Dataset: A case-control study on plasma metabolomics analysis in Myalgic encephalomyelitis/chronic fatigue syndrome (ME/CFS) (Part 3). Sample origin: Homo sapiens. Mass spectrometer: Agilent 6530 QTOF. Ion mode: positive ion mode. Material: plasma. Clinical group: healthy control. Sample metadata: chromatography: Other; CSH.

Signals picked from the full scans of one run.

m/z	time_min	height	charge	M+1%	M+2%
178.120	4.86	4.2e3	-	-	-
242.121	4.86	3.6e3	-	-	-
239.152	4.86	3.3e3	-	-	-
1013.449	4.86	3.1e3	-	-	-
848.616	4.86	3.0e3	-	-	-
850.592	4.86	2.4e3	-	-	-
386.376	4.86	6.0e3	-	-	-
695.144	4.86	5.1e3	-	-	-
738.551	4.86	5.0e3	-	-	-
855.560	4.86	3.4e3	-	-	-
426.200	4.86	3.2e3	-	-	-
153.133	4.86	3.1e3	-	-	-
870.539	4.86	2.8e3	-	-	-
661.525	4.87	7.1e3	-	-	-
858.595	4.87	6.4e3	1	48	34
740.556	4.87	6.1e3	-	-	-
653.548	4.87	6.0e3	1	61	-
404.386	4.87	5.1e3	-	-	-
387.366	4.87	4.2e3	-	-	-
742.574	4.87	3.4e3	-	-	-
836.579	4.87	3.2e3	-	-	-
383.322	4.87	3.0e3	-	-	-
219.204	4.87	3.0e3	-	-	-
393.293	4.87	2.3e3	-	-	-
1539.132	4.87	2.3e3	-	-	-
793.587	4.88	9.3e3	-	-	-
464.386	4.88	6.0e3	1	35	-
854.459	4.88	5.5e3	-	-	-
856.461	4.88	5.4e3	-	-	-
854.562	4.88	3.5e3	-	-	-
350.292	4.88	3.3e3	-	-	-
200.073	4.88	3.2e3	-	-	-
427.377	4.88	2.7e3	-	-	-
743.583	4.88	2.6e3	-	-	-
338.094	4.88	2.5e3	-	-	-
123.082	4.88	2.5e3	-	-	-
253.241	4.89	9.4e3	-	-	-
755.600	4.89	8.8e3	-	-	-
1210.809	4.89	6.8e3	1	91	42
885.547	4.89	6.5e3	-	-	-
